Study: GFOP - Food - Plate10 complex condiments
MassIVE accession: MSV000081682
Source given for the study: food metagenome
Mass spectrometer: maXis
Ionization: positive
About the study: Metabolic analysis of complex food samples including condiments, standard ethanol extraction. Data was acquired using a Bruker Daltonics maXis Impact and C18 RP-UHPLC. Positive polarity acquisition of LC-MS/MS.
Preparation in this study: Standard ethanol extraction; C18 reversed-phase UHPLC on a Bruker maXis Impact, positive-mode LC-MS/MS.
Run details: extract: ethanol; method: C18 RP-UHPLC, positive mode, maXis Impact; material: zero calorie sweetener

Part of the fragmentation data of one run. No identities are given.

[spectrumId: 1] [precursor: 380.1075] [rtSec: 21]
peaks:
* 155.0277 -> 7.8
* 161.0273 -> 6.1
* 170.0326 -> 9.3
* 177.0064 -> 4.7
* 191.0375 -> 23.8
* 200.0440 -> 33.5
* 203.0515 -> 100.0
* 204.0556 -> 4.2
* 209.0493 -> 6.1
* 219.0163 -> 5.6

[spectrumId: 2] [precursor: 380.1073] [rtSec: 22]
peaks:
* 155.0276 -> 4.7
* 158.9959 -> 4.6
* 161.0274 -> 12.7
* 170.0333 -> 8.0
* 177.0074 -> 7.2
* 191.0382 -> 28.6
* 200.0440 -> 39.2
* 203.0514 -> 100.0
* 209.0518 -> 8.2
* 219.0171 -> 7.0

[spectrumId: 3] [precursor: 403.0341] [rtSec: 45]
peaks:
* 183.0198 -> 3.5
* 203.0067 -> 11.6
* 204.9935 -> 2.5
* 221.0181 -> 100.0
* 222.0216 -> 4.7
* 223.0153 -> 36.3
* 401.0375 -> 53.9
* 403.0354 -> 40.1

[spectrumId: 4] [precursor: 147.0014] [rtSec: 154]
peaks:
* 81.0339 -> 14.5
* 82.0399 -> 13.9
* 109.0285 -> 3.4
* 110.0356 -> 100.0
* 111.0390 -> 8.9
* 118.9888 -> 3.2
* 145.0042 -> 24.9
* 147.0013 -> 16.4

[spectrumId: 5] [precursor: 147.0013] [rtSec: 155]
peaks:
* 81.0341 -> 8.4
* 82.0398 -> 15.4
* 110.0352 -> 100.0
* 111.0401 -> 10.5
* 118.9893 -> 4.7
* 120.9856 -> 3.1
* 145.0033 -> 33.4
* 147.0012 -> 19.8

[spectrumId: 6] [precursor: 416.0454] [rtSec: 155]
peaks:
* 85.0278 -> 49.6
* 121.0032 -> 25.8
* 127.0374 -> 16.4
* 145.0049 -> 27.9
* 163.0153 -> 42.3
* 165.0108 -> 13.3
* 180.9803 -> 22.8
* 182.9780 -> 14.8
* 198.9916 -> 100.0
* 200.9882 -> 56.6

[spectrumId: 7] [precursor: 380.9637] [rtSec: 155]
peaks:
* 76.9787 -> 6.7
* 98.9998 -> 7.5
* 134.9752 -> 11.1
* 136.9724 -> 8.7
* 145.0042 -> 32.7
* 147.0020 -> 7.1
* 162.9700 -> 14.8
* 164.9672 -> 7.7
* 180.9812 -> 100.0
* 182.9782 -> 63.9

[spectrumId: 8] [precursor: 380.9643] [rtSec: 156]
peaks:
* 98.9988 -> 8.7
* 117.0097 -> 8.5
* 134.9756 -> 13.2
* 145.0041 -> 35.6
* 147.0010 -> 10.8
* 162.9699 -> 15.9
* 164.9677 -> 8.8
* 180.9810 -> 100.0
* 182.9780 -> 61.9
* 184.9755 -> 8.5

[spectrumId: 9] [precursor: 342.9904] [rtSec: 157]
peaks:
* 81.0318 -> 12.2
* 97.0259 -> 5.8
* 102.9933 -> 5.2
* 117.0095 -> 8.5
* 145.0043 -> 100.0
* 146.0087 -> 5.3
* 147.0012 -> 20.0
* 163.0149 -> 9.0
* 169.0050 -> 5.1
* 180.9803 -> 7.6

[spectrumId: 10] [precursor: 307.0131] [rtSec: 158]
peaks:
* 81.0330 -> 13.6
* 97.0274 -> 100.0
* 109.0280 -> 22.8
* 110.0345 -> 9.4
* 136.9736 -> 7.2
* 137.0595 -> 12.0
* 145.0037 -> 71.7
* 147.0026 -> 22.4
* 180.9810 -> 13.2
* 182.9777 -> 14.5

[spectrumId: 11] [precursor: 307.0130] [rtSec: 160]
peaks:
* 81.0331 -> 14.7
* 97.0276 -> 100.0
* 109.0277 -> 26.3
* 110.0365 -> 7.8
* 137.0572 -> 7.6
* 145.0054 -> 41.1
* 147.0011 -> 13.3
* 162.9697 -> 7.6
* 180.9803 -> 17.3
* 182.9821 -> 10.0

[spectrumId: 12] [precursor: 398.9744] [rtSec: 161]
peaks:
* 85.0281 -> 27.9
* 117.0094 -> 10.2
* 145.0045 -> 36.0
* 147.0022 -> 11.6
* 162.9700 -> 17.7
* 180.9806 -> 100.0
* 182.9780 -> 69.1
* 198.9936 -> 25.6
* 199.0133 -> 19.7
* 200.9895 -> 14.6

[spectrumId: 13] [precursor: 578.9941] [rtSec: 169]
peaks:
* 145.0044 -> 30.2
* 163.0149 -> 50.9
* 180.9809 -> 100.0
* 181.0253 -> 29.6
* 182.9785 -> 56.8
* 198.9927 -> 58.9
* 199.0142 -> 72.1
* 200.9896 -> 31.1
* 234.9914 -> 50.6
* 236.9897 -> 26.7

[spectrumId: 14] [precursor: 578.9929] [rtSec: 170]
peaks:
* 145.0042 -> 28.1
* 163.0149 -> 50.5
* 180.9814 -> 100.0
* 181.0256 -> 34.5
* 182.9787 -> 58.9
* 198.9935 -> 60.4
* 199.0146 -> 82.7
* 200.9898 -> 28.8
* 234.9920 -> 49.8
* 236.9891 -> 28.7

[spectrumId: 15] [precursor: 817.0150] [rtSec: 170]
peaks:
* 221.0179 -> 7.5
* 223.0156 -> 1.8
* 238.9840 -> 7.0
* 240.9815 -> 4.1
* 419.0038 -> 100.0
* 420.0077 -> 14.7
* 421.0009 -> 86.5
* 422.0048 -> 11.9
* 422.9985 -> 22.3
* 424.0023 -> 2.3

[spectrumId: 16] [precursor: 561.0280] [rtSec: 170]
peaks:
* 121.0042 -> 18.7
* 127.0385 -> 11.7
* 145.0042 -> 42.0
* 163.0144 -> 39.5
* 180.9812 -> 100.0
* 181.0254 -> 13.1
* 182.9783 -> 52.6
* 198.9914 -> 51.6
* 200.9877 -> 26.0
* 307.0138 -> 16.7

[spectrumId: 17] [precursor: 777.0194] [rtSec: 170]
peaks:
* 85.0281 -> 10.4
* 121.0038 -> 14.4
* 145.0046 -> 26.0
* 163.0150 -> 26.1
* 180.9816 -> 100.0
* 181.0254 -> 30.9
* 182.9784 -> 54.2
* 198.9917 -> 93.8
* 200.9886 -> 51.5
* 307.0130 -> 11.9

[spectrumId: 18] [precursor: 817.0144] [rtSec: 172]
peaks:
* 221.0178 -> 6.6
* 223.0164 -> 2.1
* 238.9844 -> 6.3
* 240.9814 -> 3.9
* 419.0036 -> 100.0
* 420.0065 -> 13.7
* 421.0010 -> 89.9
* 422.0040 -> 11.5
* 422.9981 -> 20.2
* 424.0020 -> 1.8

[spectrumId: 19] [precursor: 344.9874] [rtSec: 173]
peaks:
* 81.0344 -> 5.1
* 97.0275 -> 5.5
* 102.9925 -> 5.5
* 109.0295 -> 4.5
* 110.0355 -> 10.6
* 117.0094 -> 8.6
* 145.0046 -> 100.0
* 146.0083 -> 5.7
* 147.0013 -> 25.0
* 180.9804 -> 4.7

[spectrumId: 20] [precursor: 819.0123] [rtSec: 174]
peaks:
* 221.0184 -> 6.5
* 223.0153 -> 2.8
* 238.9833 -> 5.8
* 240.9818 -> 4.5
* 419.0042 -> 73.9
* 420.0070 -> 13.1
* 421.0011 -> 100.0
* 422.0044 -> 13.8
* 422.9981 -> 25.8
* 424.0012 -> 3.5

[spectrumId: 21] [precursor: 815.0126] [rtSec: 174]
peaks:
* 221.0180 -> 6.9
* 223.0146 -> 1.5
* 238.9835 -> 6.1
* 240.9804 -> 2.7
* 419.0042 -> 100.0
* 420.0064 -> 13.3
* 420.9121 -> 1.1
* 421.0012 -> 75.2
* 422.0043 -> 8.5
* 422.9983 -> 11.4

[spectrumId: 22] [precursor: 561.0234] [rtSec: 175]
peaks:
* 85.0277 -> 16.9
* 121.0035 -> 15.8
* 145.0040 -> 43.6
* 163.0146 -> 37.9
* 180.9808 -> 100.0
* 181.0249 -> 12.6
* 182.9785 -> 57.7
* 198.9920 -> 49.0
* 200.9885 -> 26.0
* 307.0134 -> 17.4

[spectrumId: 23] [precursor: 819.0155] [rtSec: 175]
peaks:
* 221.0168 -> 6.8
* 238.9837 -> 5.9
* 240.9813 -> 4.9
* 419.0035 -> 76.8
* 420.0068 -> 15.8
* 421.0009 -> 100.0
* 422.0048 -> 13.9
* 422.9984 -> 29.4
* 424.0007 -> 3.6
* 424.9955 -> 3.0

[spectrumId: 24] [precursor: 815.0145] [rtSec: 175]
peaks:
* 221.0177 -> 6.8
* 223.0170 -> 1.5
* 238.9845 -> 6.6
* 240.9833 -> 3.1
* 416.9919 -> 1.5
* 419.0037 -> 100.0
* 420.0077 -> 13.6
* 421.0007 -> 78.2
* 422.0036 -> 8.1
* 422.9976 -> 10.6

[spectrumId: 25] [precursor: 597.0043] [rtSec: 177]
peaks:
* 85.0276 -> 16.6
* 121.0043 -> 19.1
* 145.0039 -> 11.3
* 163.0159 -> 13.1
* 180.9813 -> 89.5
* 181.0275 -> 9.0
* 182.9784 -> 46.6
* 198.9915 -> 100.0
* 200.9888 -> 48.4
* 307.0128 -> 7.6

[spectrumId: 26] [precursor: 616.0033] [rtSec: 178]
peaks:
* 163.0136 -> 48.8
* 180.9813 -> 39.1
* 182.9785 -> 49.4
* 198.9919 -> 89.7
* 200.9888 -> 100.0
* 236.9818 -> 36.5
* 308.9960 -> 33.5
* 419.0006 -> 54.6
* 421.0024 -> 29.1
* 540.0064 -> 54.1

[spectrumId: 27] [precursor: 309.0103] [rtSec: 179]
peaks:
* 81.0335 -> 21.9
* 97.0285 -> 100.0
* 109.0269 -> 18.0
* 124.0858 -> 35.0
* 145.0051 -> 45.0
* 147.0018 -> 14.3
* 180.9816 -> 15.8
* 204.0428 -> 13.5
* 241.1086 -> 17.7
* 307.0851 -> 24.0

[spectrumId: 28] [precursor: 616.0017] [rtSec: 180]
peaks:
* 85.0274 -> 30.6
* 121.0036 -> 27.3
* 163.0149 -> 55.2
* 180.9818 -> 48.9
* 182.9769 -> 40.6
* 198.9926 -> 83.7
* 200.9878 -> 100.0
* 419.0020 -> 47.9
* 477.9920 -> 26.3
* 540.0066 -> 39.6

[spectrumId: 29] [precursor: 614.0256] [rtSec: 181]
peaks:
* 121.0033 -> 19.3
* 163.0158 -> 40.8
* 180.9815 -> 28.5
* 198.9918 -> 100.0
* 200.9882 -> 41.5
* 219.0157 -> 18.4
* 226.9916 -> 20.8
* 309.0042 -> 27.4
* 318.0009 -> 16.6
* 419.0010 -> 19.1

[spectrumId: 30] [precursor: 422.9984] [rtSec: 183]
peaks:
* 145.0025 -> 9.2
* 174.9662 -> 10.9
* 180.9807 -> 7.0
* 221.0173 -> 41.6
* 223.0162 -> 24.1
* 238.9842 -> 22.7
* 240.9820 -> 43.9
* 242.9790 -> 11.6
* 420.9993 -> 100.0
* 422.9948 -> 24.3

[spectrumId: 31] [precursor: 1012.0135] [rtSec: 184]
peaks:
* 163.0153 -> 21.6
* 318.0020 -> 31.7
* 326.9833 -> 32.6
* 327.9836 -> 21.2
* 415.9952 -> 60.2
* 416.9932 -> 100.0
* 417.4958 -> 29.7
* 417.9918 -> 81.2
* 418.4933 -> 24.6
* 418.9914 -> 27.3

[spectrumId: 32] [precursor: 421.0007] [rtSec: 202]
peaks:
* 185.0015 -> 4.2
* 185.0438 -> 4.8
* 221.0182 -> 100.0
* 222.0233 -> 9.8
* 222.9712 -> 5.3
* 223.0162 -> 32.8
* 238.9830 -> 43.1
* 240.9805 -> 33.4
* 419.0027 -> 54.2
* 421.0006 -> 41.3

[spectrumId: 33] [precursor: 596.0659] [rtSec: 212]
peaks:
* 121.0038 -> 15.1
* 163.0153 -> 14.6
* 180.9814 -> 46.4
* 181.0255 -> 31.8
* 182.9794 -> 23.7
* 198.9915 -> 100.0
* 200.9895 -> 54.1
* 400.9940 -> 15.6
* 419.0032 -> 75.4
* 421.0007 -> 20.5

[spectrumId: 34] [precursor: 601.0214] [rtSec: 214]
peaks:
* 200.9894 -> 17.2
* 221.0199 -> 16.1
* 400.9924 -> 22.4
* 402.9932 -> 16.1
* 419.0019 -> 100.0
* 420.9998 -> 76.4
* 422.0087 -> 15.5
* 422.9979 -> 26.3
* 599.0246 -> 61.8
* 601.0235 -> 69.3

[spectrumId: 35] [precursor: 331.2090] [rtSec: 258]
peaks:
* 149.0575 -> 2.1
* 329.1940 -> 13.9
* 331.2081 -> 100.0

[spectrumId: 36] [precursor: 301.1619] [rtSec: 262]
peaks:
* 255.1076 -> 4.2
* 255.1558 -> 31.4
* 301.1612 -> 100.0

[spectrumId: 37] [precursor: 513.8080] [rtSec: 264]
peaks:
* 87.0410 -> 24.8
* 89.0587 -> 33.2
* 90.0618 -> 12.7
* 102.0640 -> 16.0
* 133.0868 -> 100.0
* 144.0764 -> 43.5
* 155.0977 -> 29.9
* 166.0898 -> 30.5
* 177.1114 -> 55.5
* 333.0629 -> 15.5

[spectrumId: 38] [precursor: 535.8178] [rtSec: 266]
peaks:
* 89.0601 -> 65.0
* 102.0676 -> 30.2
* 124.0794 -> 20.2
* 133.0845 -> 100.0
* 134.0930 -> 13.7
* 144.0727 -> 13.6
* 166.0897 -> 19.3
* 177.1102 -> 53.0
* 221.1408 -> 19.3

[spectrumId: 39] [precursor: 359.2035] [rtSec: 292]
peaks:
* 145.0218 -> 4.2
* 255.1548 -> 7.6
* 313.1983 -> 30.8
* 314.2021 -> 4.3
* 359.2043 -> 100.0

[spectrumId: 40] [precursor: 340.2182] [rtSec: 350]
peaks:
* 229.1041 -> 100.0
* 230.1071 -> 16.6
* 231.1177 -> 8.5
* 340.2157 -> 21.5

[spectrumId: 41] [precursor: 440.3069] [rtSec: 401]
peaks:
* 129.0517 -> 1.7
* 143.0661 -> 2.7
* 185.0787 -> 8.1
* 187.0929 -> 5.4
* 229.1037 -> 100.0
* 230.1056 -> 9.1
* 231.1204 -> 13.4
* 335.2545 -> 2.9
* 379.2812 -> 2.8
* 440.3067 -> 54.8

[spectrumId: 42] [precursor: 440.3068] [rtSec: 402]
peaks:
* 171.0611 -> 8.0
* 173.0782 -> 6.1
* 185.0779 -> 41.6
* 187.0931 -> 22.9
* 229.1038 -> 78.0
* 230.1050 -> 9.1
* 231.1196 -> 11.4
* 335.2537 -> 4.1
* 379.2828 -> 7.9
* 440.3072 -> 100.0

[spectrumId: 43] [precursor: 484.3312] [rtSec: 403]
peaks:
* 171.0599 -> 7.8
* 173.0757 -> 6.0
* 185.0784 -> 8.7
* 229.1031 -> 46.0
* 231.1201 -> 11.3
* 273.1296 -> 100.0
* 274.1357 -> 11.7
* 275.1476 -> 11.7
* 423.3114 -> 5.1
* 484.3347 -> 93.7

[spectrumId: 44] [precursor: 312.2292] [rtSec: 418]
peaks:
* 98.9835 -> 100.0
* 116.9951 -> 4.6
* 145.1013 -> 35.2
* 147.1154 -> 5.0
* 155.0489 -> 8.5

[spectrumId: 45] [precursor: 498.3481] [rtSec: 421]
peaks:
* 104.1062 -> 8.3
* 184.0719 -> 35.7
* 185.0782 -> 27.3
* 187.0931 -> 16.5
* 229.1037 -> 25.0
* 231.1205 -> 8.0
* 287.1459 -> 49.4
* 379.2837 -> 8.3
* 496.3435 -> 7.6
* 498.3475 -> 100.0

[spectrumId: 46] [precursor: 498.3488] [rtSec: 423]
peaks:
* 184.0727 -> 15.1
* 185.0773 -> 7.3
* 203.0503 -> 7.3
* 229.1043 -> 100.0
* 230.1091 -> 6.6
* 231.1196 -> 20.4
* 243.1171 -> 15.8
* 287.1467 -> 23.8
* 423.3084 -> 9.5
* 498.3479 -> 98.3

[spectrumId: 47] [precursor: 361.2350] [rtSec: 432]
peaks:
* 105.0334 -> 4.7
* 135.1182 -> 9.4
* 163.0753 -> 4.6
* 249.1078 -> 6.2
* 361.2351 -> 100.0

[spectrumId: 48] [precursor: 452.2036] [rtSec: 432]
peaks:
* 169.0434 -> 6.1
* 405.1999 -> 20.8
* 421.1959 -> 7.0
* 422.2002 -> 4.2
* 449.2873 -> 100.0
* 450.2934 -> 49.7

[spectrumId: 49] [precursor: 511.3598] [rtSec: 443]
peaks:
* 185.0772 -> 6.4
* 187.0934 -> 2.8
* 199.0952 -> 4.9
* 201.1083 -> 3.5
* 229.1032 -> 3.5
* 243.1201 -> 11.8
* 245.1389 -> 2.7
* 379.2739 -> 1.9
* 393.3070 -> 1.8
* 511.3591 -> 100.0

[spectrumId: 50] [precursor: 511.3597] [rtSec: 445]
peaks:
* 185.0797 -> 4.5
* 243.1193 -> 22.4
* 245.1346 -> 4.0
* 379.2859 -> 2.5
* 511.3608 -> 100.0

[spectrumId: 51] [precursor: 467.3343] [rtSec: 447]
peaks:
* 155.0675 -> 2.3
* 157.0835 -> 2.4
* 199.0943 -> 14.4
* 201.1087 -> 5.8
* 283.1714 -> 3.0
* 393.3015 -> 3.7
* 467.3340 -> 100.0

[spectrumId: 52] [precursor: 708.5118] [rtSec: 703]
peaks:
* 439.2036 -> 9.2
* 495.2672 -> 44.1
* 496.2668 -> 17.7
* 551.3290 -> 78.7
* 552.3358 -> 34.4
* 607.3909 -> 100.0
* 608.3994 -> 41.0
* 609.3957 -> 10.8
* 663.4549 -> 79.8
* 664.4579 -> 49.0

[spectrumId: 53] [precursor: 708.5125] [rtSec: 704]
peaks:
* 439.2045 -> 9.6
* 495.2657 -> 65.7
* 496.2687 -> 21.1
* 551.3297 -> 100.0
* 552.3322 -> 32.2
* 607.3920 -> 99.5
* 608.3965 -> 50.6
* 609.3995 -> 9.4
* 663.4551 -> 84.2
* 664.4573 -> 51.6

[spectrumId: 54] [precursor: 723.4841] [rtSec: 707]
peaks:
* 495.2662 -> 24.3
* 496.2715 -> 7.1
* 551.3296 -> 30.4
* 552.3353 -> 11.7
* 607.3927 -> 32.3
* 608.3959 -> 12.9
* 663.4553 -> 21.9
* 664.4577 -> 13.2
* 685.4377 -> 100.0
* 686.4435 -> 37.2

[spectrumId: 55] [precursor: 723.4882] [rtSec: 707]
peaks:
* 495.2668 -> 20.3
* 496.2685 -> 10.6
* 551.3306 -> 27.1
* 552.3298 -> 9.2
* 607.3939 -> 25.8
* 608.3952 -> 13.8
* 663.4532 -> 23.4
* 664.4570 -> 10.0
* 685.4374 -> 100.0
* 686.4412 -> 37.2

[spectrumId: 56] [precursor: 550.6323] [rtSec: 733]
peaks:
* 133.9710 -> 5.0
* 550.6303 -> 100.0

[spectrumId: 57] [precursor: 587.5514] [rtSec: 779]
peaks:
* 587.4456 -> 3.0
* 587.5481 -> 100.0
